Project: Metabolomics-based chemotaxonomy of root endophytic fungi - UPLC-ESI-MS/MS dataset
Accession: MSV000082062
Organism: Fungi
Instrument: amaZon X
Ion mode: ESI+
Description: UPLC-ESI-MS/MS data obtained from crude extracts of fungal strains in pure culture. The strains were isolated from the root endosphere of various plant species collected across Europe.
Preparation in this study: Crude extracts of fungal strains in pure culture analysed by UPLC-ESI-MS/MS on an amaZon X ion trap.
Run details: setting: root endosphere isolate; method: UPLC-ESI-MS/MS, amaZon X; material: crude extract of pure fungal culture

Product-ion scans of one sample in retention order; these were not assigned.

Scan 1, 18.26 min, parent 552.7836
         m/z            I
=========================
     359.896           14
     361.894          100
     362.865           12
     455.220           10
     473.029            8
     473.357           11
     479.865            7
     489.576            7
     490.743           10
     491.175           15
     491.561           12
     491.922           18
     492.236           13
     492.741            9
     493.133            7
     493.657           12
     494.081           11
     494.478            8
     494.792            8
     523.049           11
     523.445           19
     523.799           11

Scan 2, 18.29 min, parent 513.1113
         m/z            I
=========================
     435.200           69
     455.210           92
     472.825           53
     474.095           57
     474.837           44
     475.235           42
     484.733           52
     486.085           68
     486.910           65
     491.011           96
     491.713          100
     492.230           61
     492.885           67
     493.813           60
     494.730           53
     495.072           41
     495.990           75
     503.585           62
     505.082           76
     505.650           44
     506.070           44
     510.017           39

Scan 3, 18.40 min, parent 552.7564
         m/z            I
=========================
     359.886           10
     361.905          100
     362.894           11
     455.244            7
     471.650            9
     472.150            6
     473.065            6
     473.661            7
     474.048            8
     491.102           12
     491.502            9
     491.839           11
     492.161           15
     492.480           10
     492.808            8
     493.119            9
     493.515            8
     495.454            7
     522.900            8
     523.189            8
     523.663           15
     524.058           10

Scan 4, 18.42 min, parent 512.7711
         m/z            I
=========================
     435.193           36
     453.235           37
     455.247           67
     471.881           47
     473.761           41
     484.749           48
     485.564           36
     485.811           41
     486.201           51
     486.898           52
     487.894           40
     488.970           41
     491.186           91
     491.447           53
     491.788           59
     492.707           62
     493.677           69
     494.723          100
     496.424           39
     497.976           36
     503.883           37
     505.010           50

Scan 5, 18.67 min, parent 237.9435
         m/z            I
=========================
     163.177            5
     190.971            6
     192.037            7
     195.045            5
     206.049          100
     206.989            7
     213.873            5
     216.952            5
     217.967           22
     218.986           11
     235.971           30

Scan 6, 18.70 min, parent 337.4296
         m/z            I
=========================
     115.153            5
     143.030           17
     144.043            5
     189.047           76
     190.051            6
     205.080          100
     206.036           13
     221.042           13
     231.066           24
     249.037           32
     267.059           88
     267.996           10
     278.987            5
     292.776            5
     293.836           26
     295.006            6
     310.827           12

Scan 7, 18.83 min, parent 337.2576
         m/z            I
=========================
     143.034           28
     189.005           73
     203.131            6
     205.068          100
     206.073           12
     221.105           10
     231.045           24
     249.069           27
     250.041            7
     266.036            5
     267.040           89
     268.052            6
     275.862            5
     278.929           10
     291.805            6
     292.795            4
     293.826           26
     297.267            4
     319.085            7

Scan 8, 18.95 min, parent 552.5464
         m/z            I
=========================
     359.877           13
     361.872          100
     362.826           12
     420.045           15
     471.666           20
     490.687           14
     491.070           13
     491.922           15
     492.343           35
     493.122           25
     493.766           21
     494.099           12
     494.829           18
     495.508           12
     498.269           16
     506.724           16
     507.020           14
     523.233           15
     523.897           16
     532.097           11
     533.976           11
     534.798           10

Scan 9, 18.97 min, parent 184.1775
         m/z            I
=========================
     124.065            5
     128.053           33
     142.074          100
     159.967           10
     166.090            4

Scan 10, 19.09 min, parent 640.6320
         m/z            I
=========================
     186.117            9
     196.130          100
     214.152           33
     215.166           35
     314.272           11
     410.147            8
     426.709           10
     428.240            8
     444.919            9
     446.085           11
     496.491           14
     527.280           19
     528.321           30
     543.126            7
     573.244           21
     574.714            8
     596.210            6
     611.389           11
     612.207           16
     613.335           16
     619.116            9
     636.928            7

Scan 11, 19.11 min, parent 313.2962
         m/z            I
=========================
     109.136           31
     121.079           11
     122.851           11
     123.103           38
     124.991           14
     125.990           10
     136.147           10
     141.116           11
     149.186           21
     191.077           15
     195.097           16
     201.109           18
     221.149           13
     239.000           14
     239.184           20
     241.178           33
     257.219          100
     258.178           22
     267.303           16
     286.966           16
     295.754           16
     297.865           13

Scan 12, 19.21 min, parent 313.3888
         m/z            I
=========================
     123.032           32
     124.960           14
     136.178           17
     149.178           33
     151.120           40
     172.209           21
     173.196           20
     201.222           52
     215.084           10
     217.084           45
     221.272           16
     239.013           14
     239.803           15
     250.961           21
     257.202          100
     267.116           25
     282.345           13
     282.774           24
     287.040           25
     289.023           49
     296.209           21
     297.190           27

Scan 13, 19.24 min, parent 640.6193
         m/z            I
=========================
     196.161          100
     214.116           24
     215.276            5
     216.053            6
     243.053            8
     338.710            8
     427.318           14
     429.398            7
     444.938            9
     496.553            7
     513.429            7
     527.881            7
     580.243            8
     598.045            5
     601.834            6
     612.215           10
     614.209            9
     622.334            8
     623.117            7
     631.900            5
     636.959            7
     638.442            7

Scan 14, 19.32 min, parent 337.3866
         m/z            I
=========================
     143.076           22
     189.012           53
     190.035            5
     203.063            4
     205.079          100
     206.065           15
     221.108           10
     231.087           17
     232.055            5
     249.063           22
     267.047           55
     268.037            9

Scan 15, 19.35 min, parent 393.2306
         m/z            I
=========================
     158.084            6
     169.143           11
     184.115            8
     195.147            5
     199.123            6
     225.125           10
     239.113           11
     241.074           10
     244.022            5
     251.133           13
     253.163            8
     267.135           34
     268.163          100
     269.105           23
     270.029            5
     285.742            9
     302.741            5
     309.184            6
     335.197           10
     361.240            5
     370.961            7
     376.429            7
